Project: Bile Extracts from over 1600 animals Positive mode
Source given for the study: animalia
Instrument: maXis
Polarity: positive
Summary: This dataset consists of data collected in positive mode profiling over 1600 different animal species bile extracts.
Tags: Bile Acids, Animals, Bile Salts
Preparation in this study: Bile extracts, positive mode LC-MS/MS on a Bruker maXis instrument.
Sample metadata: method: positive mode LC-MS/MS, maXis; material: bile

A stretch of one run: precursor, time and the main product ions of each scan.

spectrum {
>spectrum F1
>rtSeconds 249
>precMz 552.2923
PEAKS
104.105 53,
124.999 33,
162.063 41,
184.072 569,
185.074 26,
232.143 28,
304.164 31,
384.228 303,
385.229 97,
402.237 999,
403.241 256,
404.242 41,
516.304 37,
534.315 43,
536.243 28
}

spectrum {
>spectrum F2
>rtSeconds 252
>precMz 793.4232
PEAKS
319.246 60,
337.253 179,
338.259 53,
352.161 34,
462.266 999,
463.272 263,
464.270 89,
480.272 327,
481.283 127,
482.287 38,
498.211 30,
498.293 155,
499.292 88,
500.212 145,
516.297 65,
518.221 32,
520.269 74,
536.236 32,
538.280 306,
539.285 95,
554.254 98,
560.259 44
}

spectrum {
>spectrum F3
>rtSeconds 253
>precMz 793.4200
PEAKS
126.022 38,
337.250 185,
338.242 38,
338.264 35,
413.262 31,
462.265 999,
463.271 278,
464.271 103,
465.273 36,
480.216 48,
480.278 306,
481.280 104,
498.286 148,
499.283 68,
500.208 88,
502.257 31,
516.300 64,
520.264 57,
538.277 336,
539.272 70,
554.248 50,
560.257 66
}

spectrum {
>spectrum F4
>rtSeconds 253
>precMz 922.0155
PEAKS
184.069 26,
227.145 31,
311.216 25,
319.240 48,
337.253 75,
355.203 20,
387.293 22,
402.236 46,
405.183 24,
462.264 255,
463.273 74,
464.227 22,
464.271 35,
480.284 75,
481.288 87,
498.292 68,
499.284 19,
516.308 27,
538.289 30,
554.226 19,
677.978 22,
922.016 999
}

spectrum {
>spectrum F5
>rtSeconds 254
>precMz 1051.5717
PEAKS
462.266 617,
463.267 202,
464.267 51,
480.279 611,
481.280 171,
482.288 49,
498.286 583,
499.284 165,
500.292 69,
516.296 406,
517.302 133,
520.267 60,
533.330 69,
534.328 48,
536.298 43,
538.281 999,
539.286 286,
540.286 64,
1031.594 224,
1032.594 170,
1033.528 94,
1033.601 78
}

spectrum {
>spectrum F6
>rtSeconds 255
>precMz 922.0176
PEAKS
184.075 49,
227.146 40,
319.244 55,
337.248 229,
338.259 41,
352.164 35,
366.174 23,
375.228 40,
405.213 22,
408.245 22,
411.258 23,
462.264 765,
463.199 31,
463.268 260,
464.272 101,
465.256 26,
480.281 247,
481.271 39,
498.279 85,
499.283 33,
516.286 30,
922.016 999
}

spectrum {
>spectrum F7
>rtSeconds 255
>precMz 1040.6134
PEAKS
337.251 53,
462.265 670,
463.266 197,
464.266 99,
480.277 704,
481.282 191,
482.277 89,
498.286 719,
499.290 234,
500.290 103,
516.300 621,
517.298 168,
520.273 75,
533.329 69,
538.281 999,
539.281 330,
540.281 70,
1031.597 599,
1032.599 354,
1033.580 126,
1034.581 66,
1035.583 48
}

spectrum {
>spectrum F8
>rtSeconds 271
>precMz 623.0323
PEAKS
184.074 114,
269.936 51,
289.941 57,
311.947 47,
331.952 110,
333.949 42,
351.957 86,
373.961 63,
393.969 206,
395.964 48,
413.973 155,
415.974 131,
455.985 156,
457.981 69,
475.990 212,
477.989 352,
478.982 62,
540.006 999,
541.008 108,
558.016 373,
559.018 41,
623.033 924
}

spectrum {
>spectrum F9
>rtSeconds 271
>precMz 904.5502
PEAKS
104.107 320,
184.074 56,
337.255 33,
391.239 69,
392.252 46,
462.270 95,
513.215 44,
515.239 785,
516.184 43,
516.241 167,
517.243 120,
518.249 31,
519.279 37,
536.306 30,
552.293 28,
554.254 40,
574.309 999,
575.192 37,
575.313 319,
576.244 63,
576.317 233,
577.295 56
}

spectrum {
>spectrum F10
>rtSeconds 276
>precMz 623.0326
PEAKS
287.946 40,
289.942 56,
290.931 53,
291.940 42,
329.959 44,
331.955 115,
333.948 44,
351.958 72,
353.957 47,
373.961 40,
393.969 214,
413.977 147,
415.972 138,
455.987 199,
457.982 65,
475.992 216,
477.989 428,
478.983 51,
540.007 975,
541.010 148,
558.017 328,
623.031 999
}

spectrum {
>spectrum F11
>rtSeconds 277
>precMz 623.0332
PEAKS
287.948 39,
289.943 55,
290.927 37,
291.938 36,
311.948 36,
331.954 119,
351.959 77,
353.955 37,
393.971 188,
395.964 39,
413.974 110,
415.972 123,
455.985 171,
457.983 64,
475.997 193,
477.989 353,
478.986 56,
540.005 952,
541.009 109,
558.018 305,
559.017 47,
623.032 999
}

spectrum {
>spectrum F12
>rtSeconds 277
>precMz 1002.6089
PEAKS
339.266 22,
464.281 999,
465.284 322,
466.283 93,
482.291 140,
483.296 46,
500.302 27
}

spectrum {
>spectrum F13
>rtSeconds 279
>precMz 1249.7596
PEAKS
464.281 999,
465.207 35,
465.283 289,
466.283 98,
482.292 729,
483.294 253,
484.296 63,
500.304 442,
501.304 123,
502.310 54,
522.280 42,
981.595 67,
982.602 30,
999.601 578,
1000.610 364,
1001.608 164,
1002.618 51
}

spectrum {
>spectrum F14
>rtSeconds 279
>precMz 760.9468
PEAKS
148.005 27,
184.072 193,
339.267 40,
353.231 271,
354.230 71,
429.266 42,
462.265 114,
464.280 999,
465.285 314,
466.280 100,
467.289 37,
480.276 40,
482.290 107,
483.295 54,
486.260 246,
487.268 79,
500.312 38,
504.273 248,
505.279 63,
522.283 541,
523.292 123,
524.282 56
}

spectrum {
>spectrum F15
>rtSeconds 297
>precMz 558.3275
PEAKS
104.106 261,
126.021 208,
145.101 233,
146.981 332,
159.118 235,
184.074 163,
213.162 227,
227.180 196,
241.196 199,
250.109 191,
253.193 359,
255.211 177,
375.249 215,
377.275 181,
379.298 465,
499.241 776,
500.246 226,
501.253 237,
502.295 507,
503.296 190,
504.312 999,
505.315 333
}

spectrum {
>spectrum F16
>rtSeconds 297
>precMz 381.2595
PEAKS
95.084 44,
97.059 36,
135.115 37,
137.132 46,
150.146 37,
161.131 39,
169.076 50,
175.138 38,
184.067 137,
191.108 37,
195.098 37,
234.185 46,
241.108 50,
253.200 40,
257.104 43,
263.162 54,
271.085 37,
296.291 107,
351.186 39,
379.245 69,
379.352 39,
381.260 999
}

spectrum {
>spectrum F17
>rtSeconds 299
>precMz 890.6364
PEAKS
393.277 137,
394.285 27,
411.288 670,
412.291 189,
413.290 34,
429.297 999,
430.301 272,
431.303 35,
447.310 130,
448.312 39,
465.320 164,
466.329 40,
482.346 437,
483.348 135,
487.302 164,
501.254 20,
560.328 28
}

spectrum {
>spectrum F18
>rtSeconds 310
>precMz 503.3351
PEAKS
145.103 23,
159.110 16,
161.137 20,
169.101 15,
171.107 15,
184.072 76,
199.148 17,
201.167 21,
213.164 20,
215.179 14,
229.152 16,
281.226 14,
343.188 15,
345.210 16,
427.317 18,
429.319 16,
453.300 134,
464.292 15,
489.285 18,
501.301 16,
501.335 18,
503.331 999
}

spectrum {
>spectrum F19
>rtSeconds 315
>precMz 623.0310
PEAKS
184.072 103,
245.935 62,
289.944 66,
290.211 73,
290.930 77,
291.939 62,
308.225 101,
311.947 66,
329.956 62,
331.953 136,
351.953 91,
393.968 246,
413.978 155,
415.970 174,
455.989 243,
475.994 234,
477.989 479,
540.005 925,
541.006 161,
558.016 404,
559.028 63,
623.032 999
}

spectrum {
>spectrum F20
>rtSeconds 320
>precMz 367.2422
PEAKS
107.086 44,
109.099 44,
119.081 87,
147.115 63,
149.137 45,
173.127 68,
175.147 77,
184.078 78,
187.136 54,
199.142 44,
213.160 84,
251.084 61,
251.127 401,
253.200 74,
254.201 58,
264.139 44,
281.229 56,
282.238 52,
365.195 45,
365.223 54,
365.318 164,
367.243 999
}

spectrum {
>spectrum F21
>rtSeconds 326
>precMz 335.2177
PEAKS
95.080 34,
123.040 33,
137.142 35,
147.091 37,
170.102 34,
184.068 58,
185.072 37,
195.095 40,
197.089 75,
247.092 45,
248.256 33,
257.174 39,
259.086 36,
276.220 42,
288.142 35,
294.239 50,
318.308 35,
335.215 999
}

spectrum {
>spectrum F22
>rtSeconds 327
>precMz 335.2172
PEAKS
95.084 38,
108.045 31,
133.101 51,
141.032 30,
145.102 27,
147.038 29,
147.083 28,
147.110 28,
149.134 28,
151.115 26,
156.161 27,
166.132 26,
167.081 32,
184.078 54,
195.093 52,
247.082 45,
259.083 27,
280.232 34,
287.127 37,
294.240 46,
319.232 31,
335.216 999
}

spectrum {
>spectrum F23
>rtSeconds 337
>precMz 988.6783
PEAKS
104.106 108,
184.072 249,
423.327 33,
441.334 41,
459.347 25,
476.311 59,
494.323 999,
495.326 261,
496.327 42,
516.305 46
}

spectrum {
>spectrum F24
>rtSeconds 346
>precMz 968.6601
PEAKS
104.106 109,
184.072 269,
502.328 49,
518.322 25,
520.337 999,
521.341 298,
522.346 51
}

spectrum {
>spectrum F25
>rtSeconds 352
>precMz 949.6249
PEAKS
104.107 123,
184.073 314,
478.327 62,
479.332 23,
496.337 999,
497.341 261,
498.345 54
}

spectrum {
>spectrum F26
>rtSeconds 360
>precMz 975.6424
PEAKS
104.107 113,
184.073 319,
478.325 51,
482.357 43,
496.338 999,
497.341 258,
498.343 48,
522.352 36,
544.336 22
}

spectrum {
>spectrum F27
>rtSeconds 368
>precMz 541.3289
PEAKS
104.107 227,
146.982 126,
184.073 31,
339.290 118,
485.262 999,
486.266 74
}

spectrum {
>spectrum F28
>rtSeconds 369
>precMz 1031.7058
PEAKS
104.107 296,
184.073 479,
258.113 22,
485.266 29,
492.345 60,
504.349 37,
505.353 20,
508.376 274,
509.381 89,
510.355 981,
511.357 227,
512.359 53,
518.326 44,
522.355 999,
523.278 28,
523.357 320,
524.362 72,
532.336 59,
544.335 69,
545.342 21,
1031.704 105
}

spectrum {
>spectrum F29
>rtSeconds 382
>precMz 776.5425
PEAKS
155.010 36,
184.073 141,
198.052 21,
216.062 65,
310.307 87,
311.311 21,
341.303 999,
342.305 236,
343.308 28,
421.266 67,
464.312 63,
482.323 175,
483.329 54
}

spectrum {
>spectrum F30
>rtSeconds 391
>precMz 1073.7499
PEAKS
104.107 176,
184.073 286,
487.273 37,
506.358 28,
524.369 550,
525.373 161,
526.371 24,
532.374 40,
546.351 166,
547.355 55,
548.298 40,
550.384 999,
551.388 283,
552.393 53,
1073.751 109
}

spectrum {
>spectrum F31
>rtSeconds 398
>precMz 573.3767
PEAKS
95.046 65,
104.106 321,
125.939 62,
146.981 395,
151.052 82,
151.077 318,
175.075 283,
176.080 77,
184.075 373,
191.103 83,
217.086 197,
247.096 64,
321.269 120,
322.242 62,
367.318 246,
470.336 310,
487.278 96,
493.322 74,
509.320 75,
513.293 999,
514.294 244,
515.300 87
}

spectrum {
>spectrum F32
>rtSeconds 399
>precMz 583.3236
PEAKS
95.084 65,
98.986 235,
107.084 37,
109.107 75,
125.002 46,
154.965 48,
155.009 999,
156.010 66,
173.031 46,
181.022 48,
183.213 39,
184.073 376,
243.030 92,
249.260 51,
317.066 72,
341.208 61,
341.303 391,
342.307 110,
373.167 38,
421.277 57,
506.357 48,
524.337 53
}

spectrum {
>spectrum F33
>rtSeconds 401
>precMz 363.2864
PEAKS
112.992 580,
157.097 580,
246.987 999,
316.986 580,
332.191 632,
334.982 606,
335.017 640
}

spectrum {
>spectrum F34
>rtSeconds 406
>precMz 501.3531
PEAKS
104.102 35,
125.003 41,
126.048 27,
135.042 26,
184.074 340,
185.077 47,
186.081 52,
193.082 27,
215.177 37,
232.130 27,
236.240 80,
237.126 24,
332.234 25,
337.199 25,
341.294 64,
442.437 26,
443.263 27,
461.266 38,
484.324 26,
485.325 28,
499.371 35,
501.355 999
}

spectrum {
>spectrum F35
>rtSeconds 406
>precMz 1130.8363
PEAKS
146.980 98,
184.072 34,
524.363 28,
603.522 30,
625.515 116,
626.523 68,
749.508 240,
750.516 116,
808.383 34,
808.582 999,
809.588 468,
810.588 130,
811.602 26,
832.582 28
}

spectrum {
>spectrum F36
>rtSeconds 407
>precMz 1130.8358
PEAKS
146.981 75,
184.072 29,
603.538 37,
625.514 129,
626.523 50,
749.512 250,
750.516 96,
751.510 27,
808.584 999,
809.585 506,
810.588 147,
811.596 31,
832.579 21
}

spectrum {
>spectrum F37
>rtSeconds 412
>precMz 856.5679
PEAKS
104.103 40,
146.981 59,
184.073 484,
185.077 45,
487.285 34,
504.332 21,
515.242 28,
546.352 56,
547.342 22,
673.342 25,
673.501 999,
674.504 487,
675.497 74,
676.517 22,
795.418 22,
795.482 40,
796.480 36,
797.496 725,
798.498 360,
799.503 74,
854.532 22,
856.567 571
}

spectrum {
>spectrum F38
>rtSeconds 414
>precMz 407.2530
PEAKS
104.104 109,
113.000 949,
119.082 63,
124.981 70,
134.105 63,
169.023 999,
169.104 85,
174.103 71,
184.073 694,
185.076 72,
192.133 64,
227.036 77,
235.154 62,
240.102 100,
263.119 76,
263.156 83,
291.195 126,
305.205 73,
369.331 57,
388.279 204,
389.287 57,
405.341 73
}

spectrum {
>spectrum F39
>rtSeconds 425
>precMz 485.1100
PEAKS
184.071 83,
207.034 25,
223.066 49,
224.061 26,
225.046 59,
227.038 85,
229.021 32,
263.048 160,
281.057 23,
300.035 39,
300.064 36,
301.052 59,
302.054 47,
319.085 122,
319.113 244,
320.107 46,
341.310 34,
342.296 32,
342.325 30,
375.170 238,
376.165 28,
485.112 999
}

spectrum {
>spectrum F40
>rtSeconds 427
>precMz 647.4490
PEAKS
151.109 80,
184.073 197,
195.099 100,
209.111 137,
247.130 999,
248.133 150,
251.127 72,
261.134 54,
275.205 80,
281.136 257,
293.212 224,
315.188 49,
317.206 180,
333.193 62,
334.207 49,
335.218 168,
351.208 105,
353.218 140,
354.227 55,
627.416 61,
645.438 164,
647.449 357
}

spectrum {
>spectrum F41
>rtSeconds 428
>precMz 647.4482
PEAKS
184.073 266,
195.101 60,
205.117 64,
209.115 133,
219.138 57,
247.129 999,
248.134 171,
251.120 78,
261.147 55,
281.134 506,
282.139 61,
293.209 237,
317.202 91,
333.198 54,
334.200 56,
335.217 157,
351.213 92,
353.224 134,
627.419 112,
644.432 49,
645.432 122,
647.447 311
}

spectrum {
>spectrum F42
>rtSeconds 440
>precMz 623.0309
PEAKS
184.068 112,
289.929 59,
290.929 56,
311.944 71,
331.951 117,
332.925 53,
349.964 82,
351.955 119,
373.962 57,
393.961 217,
395.967 76,
413.967 120,
415.970 143,
455.986 169,
457.977 63,
475.992 238,
477.989 390,
478.988 64,
540.007 999,
541.007 119,
558.015 217,
623.034 951
}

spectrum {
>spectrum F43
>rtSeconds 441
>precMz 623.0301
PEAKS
184.071 110,
277.211 92,
291.939 88,
293.210 59,
309.946 75,
331.951 186,
351.961 69,
353.962 80,
393.969 302,
411.985 77,
413.974 199,
414.966 64,
415.961 101,
416.960 64,
455.982 193,
457.974 73,
475.993 198,
477.981 306,
540.008 999,
541.010 144,
558.016 362,
623.030 913
}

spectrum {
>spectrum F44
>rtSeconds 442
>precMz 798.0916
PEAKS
146.979 112,
184.073 999,
185.079 63,
186.078 26,
399.323 23,
625.518 67,
626.523 26,
655.567 26,
749.518 99,
750.515 59,
782.563 62,
783.575 23,
786.594 130,
787.604 44,
788.608 38,
796.577 22
}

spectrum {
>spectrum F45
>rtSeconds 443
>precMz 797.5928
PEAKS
146.981 102,
184.073 999,
185.074 71,
625.519 61,
626.519 24,
655.566 29,
723.491 28,
749.440 24,
749.506 119,
750.510 41,
781.555 22,
782.567 53,
786.597 125,
787.610 70,
788.609 25
}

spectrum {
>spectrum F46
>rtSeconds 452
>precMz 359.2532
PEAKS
233.165 45,
278.079 43,
317.216 69,
357.307 43,
359.249 999
}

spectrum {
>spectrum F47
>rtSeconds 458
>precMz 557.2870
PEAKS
125.936 114,
126.943 63,
172.049 85,
184.071 49,
209.055 232,
211.034 128,
223.063 49,
264.218 61,
264.265 325,
265.271 102,
282.272 86,
299.056 93,
305.278 97,
337.202 51,
453.342 67,
454.338 553,
455.324 102,
455.346 108,
477.324 58,
493.327 193,
494.336 61,
557.287 999
}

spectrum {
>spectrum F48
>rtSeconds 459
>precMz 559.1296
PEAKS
125.941 44,
126.945 34,
167.043 30,
184.077 52,
209.056 63,
211.039 30,
223.068 25,
229.048 29,
266.270 30,
300.061 25,
356.072 29,
453.336 50,
454.344 204,
455.286 29,
455.339 49,
456.357 30,
477.336 38,
478.300 27,
493.328 104,
494.324 39,
557.285 523,
559.131 999
}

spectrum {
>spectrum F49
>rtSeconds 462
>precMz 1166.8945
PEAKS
146.982 96,
184.074 108,
603.530 24,
625.516 125,
626.521 50,
749.507 242,
750.509 103,
751.523 28,
782.557 23,
783.569 28,
786.602 43,
808.401 34,
808.582 999,
809.582 458,
810.532 52,
810.592 173,
811.583 33
}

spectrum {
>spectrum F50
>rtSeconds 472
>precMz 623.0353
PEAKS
184.072 78,
226.969 72,
264.270 238,
282.285 82,
287.944 104,
289.940 65,
309.954 62,
311.946 59,
331.936 146,
351.948 61,
353.951 59,
393.974 145,
413.967 101,
415.974 159,
455.990 174,
457.988 101,
475.992 234,
477.994 342,
540.006 914,
541.006 86,
558.015 320,
623.033 999
}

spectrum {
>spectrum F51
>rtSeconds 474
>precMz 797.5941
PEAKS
146.980 91,
184.073 999,
185.073 43,
625.510 55,
626.515 26,
655.572 24,
737.476 24,
749.505 88,
750.512 64,
782.567 69,
783.567 29,
786.598 157,
787.590 56,
788.609 29
}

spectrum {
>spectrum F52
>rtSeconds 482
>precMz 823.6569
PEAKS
146.980 116,
162.953 26,
184.073 999,
185.076 48,
423.252 30,
423.323 329,
424.324 97,
441.329 105,
442.325 52,
464.341 24,
625.519 22,
639.500 76,
640.497 25,
763.498 30,
765.490 33
}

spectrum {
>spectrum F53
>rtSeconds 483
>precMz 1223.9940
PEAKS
146.982 91,
184.071 325,
423.325 999,
424.294 76,
424.330 271,
425.330 39,
441.193 38,
441.278 110,
441.332 223,
442.341 114,
464.334 90,
749.502 81,
751.520 39,
786.584 59,
787.606 58,
808.496 57,
808.578 346,
809.543 42,
809.590 130,
810.579 52,
832.600 35,
858.596 37
}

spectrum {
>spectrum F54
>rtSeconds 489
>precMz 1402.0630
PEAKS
184.074 33,
749.511 76,
750.501 41,
782.565 25,
786.588 27,
808.582 999,
809.583 469,
810.593 136,
811.586 38
}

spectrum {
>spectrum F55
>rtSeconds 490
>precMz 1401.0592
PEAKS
184.073 29,
625.511 21,
749.504 69,
750.517 21,
786.597 21,
808.582 999,
809.587 500,
810.500 22,
810.590 125,
811.610 30
}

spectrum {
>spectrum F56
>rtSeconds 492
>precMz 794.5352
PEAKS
146.981 261,
184.073 999,
185.075 85,
186.078 21,
599.499 27,
603.536 53,
611.464 118,
612.470 31,
613.484 53,
615.500 32,
625.520 99,
626.517 42,
723.479 24,
735.456 49,
737.475 43,
749.509 69,
750.522 30,
782.571 28,
786.601 30
}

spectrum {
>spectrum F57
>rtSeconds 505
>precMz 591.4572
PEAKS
111.085 42,
135.106 29,
184.066 37,
195.098 268,
199.095 28,
209.115 75,
221.110 90,
235.133 50,
236.140 32,
236.243 42,
306.205 94,
311.294 29,
317.210 55,
333.207 38,
335.216 576,
336.124 30,
336.222 89,
337.215 30,
380.277 32,
558.514 38,
589.425 127,
591.452 999
}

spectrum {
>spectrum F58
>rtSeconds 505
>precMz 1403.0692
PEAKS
184.072 23,
749.507 72,
750.521 37,
782.565 26,
808.581 999,
809.585 536,
810.585 136,
811.589 29,
834.597 34
}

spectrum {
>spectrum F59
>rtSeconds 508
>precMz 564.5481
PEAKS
95.080 10,
142.121 15,
212.162 10,
233.134 11,
236.212 17,
240.261 17,
264.193 24,
264.265 293,
265.227 10,
265.274 33,
266.255 10,
268.292 12,
282.280 52,
283.270 13,
284.280 17,
357.274 15,
546.382 10,
562.550 15,
564.549 999
}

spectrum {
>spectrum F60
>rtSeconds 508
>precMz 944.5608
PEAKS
146.981 447,
147.057 46,
184.072 124,
335.227 41,
524.307 51,
603.542 67,
604.537 62,
625.434 56,
625.511 387,
626.371 42,
626.525 179,
627.546 61,
749.320 52,
749.406 87,
749.510 440,
750.515 205,
751.477 41,
751.511 57,
782.523 39,
808.580 999,
809.588 401,
810.589 199
}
